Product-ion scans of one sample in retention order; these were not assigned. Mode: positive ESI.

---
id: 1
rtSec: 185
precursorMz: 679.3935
peaks:
- [177.1148, 1000]
- [133.0875, 656]
- [89.0618, 651]
- [221.1396, 564]
- [353.2185, 527]
- [353.2633, 440]
- [309.3160, 432]
- [677.3124, 427]
- [487.2993, 407]
- [591.3808, 407]

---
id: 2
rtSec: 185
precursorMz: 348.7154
peaks:
- [133.0868, 1000]
- [340.2175, 937]
- [89.0675, 305]
- [155.1000, 291]
- [188.1044, 285]
- [90.0643, 274]
- [177.1171, 236]
- [313.0064, 231]
- [175.1005, 228]
- [318.1985, 219]

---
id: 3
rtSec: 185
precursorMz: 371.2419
peaks:
- [133.0857, 1000]
- [177.1148, 564]
- [117.0958, 423]
- [93.0740, 365]
- [176.9978, 361]
- [221.1505, 361]
- [166.9982, 311]
- [257.9935, 311]
- [337.0615, 311]
- [221.1207, 270]

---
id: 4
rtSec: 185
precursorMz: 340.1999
peaks:
- [177.1123, 1000]
- [133.0883, 946]
- [89.0591, 803]
- [134.0883, 412]
- [221.1442, 261]
- [244.1585, 256]
- [239.1567, 204]
- [338.0247, 202]
- [135.0941, 185]
- [168.1076, 180]

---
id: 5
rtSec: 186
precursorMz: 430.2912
peaks:
- [413.2754, 1000]
- [133.0861, 468]
- [191.1283, 190]
- [87.0487, 175]
- [413.2381, 170]
- [205.1410, 148]
- [391.0988, 133]
- [169.0212, 126]
- [267.1850, 119]
- [223.0941, 116]

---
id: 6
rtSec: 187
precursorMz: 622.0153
peaks:
- [478.0013, 1000]
- [310.9313, 757]
- [620.3570, 684]
- [503.2460, 644]
- [334.0716, 604]
- [315.1433, 599]
- [170.9709, 571]
- [579.2896, 565]
- [311.9437, 520]
- [434.2332, 520]

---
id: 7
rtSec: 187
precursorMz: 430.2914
peaks:
- [413.2764, 1000]
- [228.1182, 610]
- [147.1039, 299]
- [414.2682, 283]
- [226.1050, 267]
- [412.7447, 207]
- [430.2907, 175]
- [208.1298, 163]
- [414.3010, 158]
- [177.1167, 155]

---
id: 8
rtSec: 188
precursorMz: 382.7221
peaks:
- [133.0865, 1000]
- [373.2141, 616]
- [266.1621, 265]
- [89.0814, 251]
- [166.0913, 249]
- [234.1332, 232]
- [341.1229, 230]
- [233.0708, 214]
- [149.9353, 211]
- [135.0740, 205]

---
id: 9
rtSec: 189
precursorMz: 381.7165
peaks:
- [89.0608, 1000]
- [133.0863, 812]
- [177.1109, 577]
- [166.0910, 475]
- [362.7220, 387]
- [373.2173, 384]
- [232.1330, 337]
- [267.1824, 285]
- [373.7227, 247]
- [221.1346, 208]

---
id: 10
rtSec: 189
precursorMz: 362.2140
peaks:
- [89.0591, 1000]
- [133.0857, 902]
- [193.0503, 892]
- [177.1102, 828]
- [155.0995, 597]
- [283.1742, 312]
- [124.0818, 299]
- [326.1604, 250]
- [212.1255, 206]
- [309.2162, 206]

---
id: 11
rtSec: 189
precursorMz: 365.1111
peaks:
- [133.0849, 1000]
- [349.2117, 403]
- [135.0771, 395]
- [191.0898, 395]
- [362.7213, 388]
- [329.1655, 376]
- [98.9736, 338]
- [147.0657, 327]
- [286.1003, 323]
- [233.1168, 319]

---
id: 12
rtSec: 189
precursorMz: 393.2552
peaks:
- [177.1104, 1000]
- [285.0100, 523]
- [391.2196, 502]
- [309.1873, 416]
- [309.1536, 411]
- [152.1013, 371]
- [331.1155, 365]
- [258.0479, 355]
- [330.0324, 355]
- [127.0688, 345]

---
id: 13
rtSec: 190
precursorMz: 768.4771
peaks:
- [328.1719, 1000]
- [211.1104, 985]
- [348.0010, 683]
- [309.1930, 675]
- [410.1085, 675]
- [385.1190, 604]
- [613.1471, 588]
- [723.4126, 556]
- [640.4137, 548]
- [752.4578, 524]

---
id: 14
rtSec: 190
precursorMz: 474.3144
peaks:
- [457.3017, 1000]
- [472.3044, 299]
- [133.0850, 252]
- [89.0565, 222]
- [399.2626, 177]
- [439.3040, 161]
- [227.0960, 159]
- [463.2873, 150]
- [140.0717, 147]
- [170.0741, 147]

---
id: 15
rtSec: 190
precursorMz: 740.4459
peaks:
- [737.4095, 1000]
- [723.4474, 758]
- [177.1131, 697]
- [533.0919, 636]
- [133.0853, 553]
- [730.9781, 553]
- [538.0778, 538]
- [702.1127, 538]
- [684.9175, 515]
- [262.9044, 492]

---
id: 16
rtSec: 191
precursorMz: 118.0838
peaks:
- [118.0870, 1000]
- [89.0782, 127]
- [91.7548, 42]

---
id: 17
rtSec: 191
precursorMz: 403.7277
peaks:
- [395.2301, 1000]
- [133.0838, 963]
- [177.1128, 784]
- [89.0596, 710]
- [395.7363, 429]
- [393.2411, 413]
- [384.2324, 354]
- [254.1512, 344]
- [232.1292, 291]
- [331.1774, 288]

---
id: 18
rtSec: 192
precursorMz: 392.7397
peaks:
- [133.0851, 1000]
- [89.0605, 687]
- [177.1125, 652]
- [199.1255, 273]
- [384.2402, 227]
- [384.7376, 205]
- [377.3348, 145]
- [89.0906, 133]
- [221.1333, 128]
- [222.1413, 125]

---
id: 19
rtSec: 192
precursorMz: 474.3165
peaks:
- [457.3032, 1000]
- [474.3220, 518]
- [221.1453, 378]
- [205.1452, 345]
- [417.2568, 249]
- [227.1008, 246]
- [472.3109, 236]
- [297.1896, 223]
- [249.2384, 190]
- [191.1306, 180]

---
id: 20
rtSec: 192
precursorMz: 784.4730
peaks:
- [133.0858, 1000]
- [767.4745, 643]
- [177.1138, 628]
- [290.0388, 297]
- [195.1023, 294]
- [342.8924, 283]
- [450.7544, 251]
- [131.0665, 237]
- [129.0529, 217]
- [768.2182, 200]

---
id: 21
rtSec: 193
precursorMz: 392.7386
peaks:
- [207.1190, 1000]
- [177.1096, 848]
- [208.0975, 742]
- [133.0862, 668]
- [89.0563, 635]
- [162.0909, 635]
- [122.0657, 596]
- [145.0862, 596]
- [219.1807, 579]
- [293.1201, 579]

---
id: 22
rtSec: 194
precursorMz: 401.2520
peaks:
- [383.2632, 1000]
- [103.0395, 599]
- [89.0569, 497]
- [133.0881, 463]
- [147.1070, 395]
- [221.1403, 353]
- [103.0731, 333]
- [384.2587, 279]
- [353.2578, 264]
- [195.0896, 213]

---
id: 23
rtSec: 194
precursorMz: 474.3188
peaks:
- [474.3225, 1000]
- [472.3162, 588]
- [440.2885, 447]
- [282.3507, 417]
- [89.0599, 399]
- [291.1241, 395]
- [253.1642, 377]
- [464.3014, 373]
- [416.9939, 360]
- [410.6723, 342]

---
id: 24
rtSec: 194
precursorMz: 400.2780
peaks:
- [383.2675, 1000]
- [384.2646, 723]
- [147.1016, 357]
- [391.2286, 319]
- [177.1123, 313]
- [99.0818, 274]
- [358.1037, 241]
- [133.0867, 233]
- [161.1346, 233]
- [309.1949, 230]

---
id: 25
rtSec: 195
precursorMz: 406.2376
peaks:
- [193.0485, 1000]
- [133.0872, 918]
- [177.1113, 647]
- [89.0600, 367]
- [237.0750, 316]
- [387.1677, 217]
- [199.1202, 197]
- [194.0518, 161]
- [391.7234, 104]
- [388.1765, 97]

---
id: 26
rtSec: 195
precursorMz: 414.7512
peaks:
- [133.0854, 1000]
- [177.1109, 996]
- [89.0616, 734]
- [406.2490, 391]
- [199.1289, 288]
- [221.1373, 274]
- [413.2029, 237]
- [397.2491, 217]
- [102.0661, 189]
- [239.1536, 145]

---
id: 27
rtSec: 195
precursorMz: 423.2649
peaks:
- [177.1133, 1000]
- [415.2650, 915]
- [414.7716, 781]
- [133.0828, 663]
- [89.0610, 400]
- [188.1021, 268]
- [406.7365, 249]
- [134.0849, 238]
- [203.1235, 229]
- [131.0696, 222]

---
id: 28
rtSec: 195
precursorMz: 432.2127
peaks:
- [228.1167, 1000]
- [133.0880, 416]
- [430.3524, 405]
- [153.0374, 373]
- [430.2544, 326]
- [265.9987, 312]
- [283.2032, 305]
- [387.1684, 280]
- [226.1120, 276]
- [225.8913, 265]

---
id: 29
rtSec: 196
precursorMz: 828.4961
peaks:
- [792.3500, 1000]
- [640.6280, 868]
- [240.1416, 842]
- [496.2992, 798]
- [89.0615, 772]
- [534.6718, 754]
- [730.4276, 693]
- [780.0140, 684]
- [514.1743, 623]
- [227.1429, 570]

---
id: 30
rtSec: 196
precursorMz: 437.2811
peaks:
- [435.2308, 1000]
- [435.7261, 628]
- [228.1194, 517]
- [417.2274, 356]
- [377.2196, 326]
- [177.1177, 318]
- [103.0377, 272]
- [221.1351, 234]
- [270.1681, 230]
- [289.1080, 222]

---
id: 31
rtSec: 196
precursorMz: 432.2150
peaks:
- [228.1232, 1000]
- [159.0415, 386]
- [229.1639, 280]
- [247.1002, 271]
- [335.1575, 246]
- [103.0797, 234]
- [254.1476, 228]
- [396.1740, 225]
- [356.8824, 213]
- [360.7283, 213]

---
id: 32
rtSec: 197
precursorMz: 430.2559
peaks:
- [89.0596, 1000]
- [133.0851, 889]
- [228.1169, 340]
- [428.7314, 247]
- [147.0661, 242]
- [210.1127, 242]
- [208.0966, 227]
- [392.9898, 224]
- [221.1348, 217]
- [199.1273, 204]

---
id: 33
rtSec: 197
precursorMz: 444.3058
peaks:
- [89.0595, 1000]
- [427.2853, 865]
- [177.1091, 654]
- [133.0852, 554]
- [436.7764, 510]
- [397.2386, 502]
- [221.1390, 441]
- [243.1482, 289]
- [429.2942, 272]
- [428.2474, 270]

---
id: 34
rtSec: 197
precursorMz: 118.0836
peaks:
- [118.0860, 1000]
- [118.0495, 210]
- [118.2187, 49]

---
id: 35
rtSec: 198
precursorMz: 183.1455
peaks:
- [156.1385, 1000]
- [97.9678, 264]
- [159.9738, 166]
- [157.1373, 87]
- [157.1779, 78]
- [179.0001, 69]
- [165.0929, 55]
- [117.9902, 53]
- [156.8397, 31]

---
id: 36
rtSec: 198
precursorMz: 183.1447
peaks:
- [156.1378, 1000]
- [157.1398, 126]
- [141.9579, 63]
- [159.9648, 47]
- [97.9718, 31]

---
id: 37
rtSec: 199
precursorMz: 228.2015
peaks:
- [183.1487, 1000]
- [228.2000, 633]
- [156.1388, 300]
- [105.0128, 218]
- [171.1196, 213]
- [145.9274, 179]
- [192.0622, 174]
- [122.0827, 159]
- [184.1484, 156]
- [164.0116, 141]

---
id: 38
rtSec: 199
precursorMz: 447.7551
peaks:
- [89.0587, 1000]
- [210.1136, 940]
- [133.0878, 894]
- [428.2566, 864]
- [439.2506, 851]
- [436.7891, 558]
- [431.1845, 428]
- [193.0455, 419]
- [177.1151, 355]
- [232.1394, 355]

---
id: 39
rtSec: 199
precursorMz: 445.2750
peaks:
- [427.2952, 1000]
- [428.2925, 466]
- [133.0899, 438]
- [147.1022, 348]
- [295.6842, 233]
- [177.1197, 227]
- [436.7777, 209]
- [193.0502, 206]
- [82.9893, 195]
- [435.2620, 181]

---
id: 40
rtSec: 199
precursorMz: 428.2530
peaks:
- [133.0844, 1000]
- [177.1111, 365]
- [89.0613, 353]
- [314.6930, 199]
- [87.0593, 193]
- [134.0925, 168]
- [155.1020, 168]
- [161.1109, 163]
- [103.0302, 161]
- [191.1298, 161]

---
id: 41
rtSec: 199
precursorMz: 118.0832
peaks:
- [74.9508, 1000]

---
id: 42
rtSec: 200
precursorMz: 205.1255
peaks:
- [188.1294, 1000]
- [102.0596, 691]
- [170.1185, 460]
- [178.1219, 338]
- [187.0927, 331]
- [120.0684, 298]
- [179.1193, 70]

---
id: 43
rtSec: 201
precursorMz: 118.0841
peaks:
- [118.0846, 1000]
- [117.5291, 175]
- [118.1478, 75]

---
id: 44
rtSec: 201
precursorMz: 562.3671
peaks:
- [560.3552, 1000]
- [87.0560, 809]
- [228.1204, 809]
- [308.1967, 801]
- [367.2380, 745]
- [133.0903, 730]
- [545.3666, 724]
- [228.9750, 688]
- [103.0368, 610]
- [239.1517, 574]

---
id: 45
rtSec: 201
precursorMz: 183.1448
peaks:
- [156.1380, 1000]
- [141.9590, 527]
- [161.1000, 307]
- [159.9698, 249]
- [97.9680, 200]
- [161.9733, 148]
- [143.0897, 125]
- [162.0961, 100]
- [159.9973, 97]
- [141.9852, 92]

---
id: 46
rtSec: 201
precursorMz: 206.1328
peaks:
- [188.1348, 1000]
- [170.1134, 424]
- [187.0923, 345]
- [86.0586, 326]
- [76.0831, 261]

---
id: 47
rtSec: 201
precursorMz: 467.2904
peaks:
- [458.7901, 1000]
- [133.0861, 787]
- [177.1128, 753]
- [461.2660, 740]
- [459.2846, 520]
- [87.0450, 457]
- [137.0588, 390]
- [460.2974, 387]
- [443.0744, 363]
- [276.1593, 337]

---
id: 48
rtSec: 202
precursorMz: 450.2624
peaks:
- [193.0510, 1000]
- [133.0839, 713]
- [177.1115, 641]
- [134.0873, 304]
- [431.2043, 298]
- [282.8720, 253]
- [243.1415, 236]
- [103.0800, 209]
- [415.2615, 202]
- [237.0743, 177]

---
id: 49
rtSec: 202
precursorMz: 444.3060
peaks:
- [427.2897, 1000]
- [147.1002, 242]
- [143.1053, 241]
- [191.1281, 219]
- [103.0740, 170]
- [228.1184, 167]
- [442.3159, 167]
- [442.2698, 141]
- [206.1450, 139]
- [428.2523, 139]

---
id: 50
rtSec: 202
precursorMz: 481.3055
peaks:
- [479.2512, 1000]
- [413.0561, 514]
- [221.1429, 468]
- [265.1620, 445]
- [377.2445, 427]
- [310.1874, 358]
- [226.1075, 349]
- [177.1138, 335]
- [344.0733, 335]
- [321.2123, 321]

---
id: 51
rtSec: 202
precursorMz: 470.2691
peaks:
- [254.1432, 1000]
- [133.1034, 448]
- [133.0809, 418]
- [178.1130, 416]
- [210.1139, 335]
- [102.0659, 300]
- [342.1943, 294]
- [177.1179, 285]
- [192.9411, 270]
- [306.2059, 267]

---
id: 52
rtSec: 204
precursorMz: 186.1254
peaks:
- [163.1150, 1000]
- [91.0211, 163]
- [146.1052, 147]
- [161.1058, 147]
- [145.0851, 122]
- [181.1344, 114]
- [130.1207, 94]
- [164.1216, 94]

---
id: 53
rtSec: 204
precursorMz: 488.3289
peaks:
- [471.3139, 1000]
- [133.0876, 808]
- [89.0584, 519]
- [480.8022, 431]
- [481.3011, 356]
- [177.1106, 337]
- [191.1283, 286]
- [472.3167, 201]
- [472.2929, 190]
- [283.1812, 177]

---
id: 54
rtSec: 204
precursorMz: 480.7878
peaks:
- [133.0867, 1000]
- [131.0701, 605]
- [221.1356, 576]
- [177.1132, 438]
- [472.3057, 401]
- [89.0624, 309]
- [295.1868, 261]
- [263.1432, 224]
- [113.0539, 214]
- [205.1278, 198]

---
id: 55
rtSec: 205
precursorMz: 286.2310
peaks:
- [137.0943, 1000]
- [127.1486, 861]
- [153.0988, 853]
- [214.1448, 729]
- [247.0732, 721]
- [228.1266, 598]
- [228.0707, 549]
- [245.0784, 533]
- [253.1701, 516]
- [268.8845, 508]

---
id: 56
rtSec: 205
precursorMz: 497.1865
peaks:
- [133.0842, 1000]
- [103.0396, 873]
- [494.2957, 753]
- [89.0581, 706]
- [490.2779, 482]
- [221.1348, 421]
- [207.1228, 374]
- [495.3187, 332]
- [334.0839, 273]
- [147.0660, 259]

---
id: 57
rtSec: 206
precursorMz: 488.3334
peaks:
- [471.3130, 1000]
- [133.0854, 491]
- [147.0693, 431]
- [188.0967, 366]
- [177.1052, 343]
- [486.3342, 312]
- [249.1701, 296]
- [444.2778, 293]
- [102.0676, 286]
- [437.0199, 273]

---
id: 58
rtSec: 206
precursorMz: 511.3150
peaks:
- [177.1110, 1000]
- [133.0843, 756]
- [89.0583, 524]
- [502.8111, 522]
- [505.2894, 331]
- [254.1437, 203]
- [221.1366, 201]
- [503.3164, 200]
- [511.3119, 172]
- [494.3019, 159]

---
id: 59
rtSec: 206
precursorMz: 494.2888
peaks:
- [133.0844, 1000]
- [177.1152, 658]
- [89.0595, 486]
- [193.0531, 388]
- [475.2130, 350]
- [124.0808, 285]
- [155.0998, 264]
- [237.0726, 258]
- [134.0925, 204]
- [107.0848, 190]

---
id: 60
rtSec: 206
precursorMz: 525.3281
peaks:
- [175.0978, 1000]
- [494.2903, 744]
- [516.8322, 728]
- [228.1254, 720]
- [186.1178, 704]
- [448.7962, 696]
- [405.9955, 648]
- [346.0623, 608]
- [133.0746, 592]
- [321.1683, 576]

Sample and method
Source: Homo sapiens
Instrument: maXis
Preparation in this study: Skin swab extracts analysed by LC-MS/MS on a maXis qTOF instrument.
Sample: material: skin swab extract
Title: skin swabs
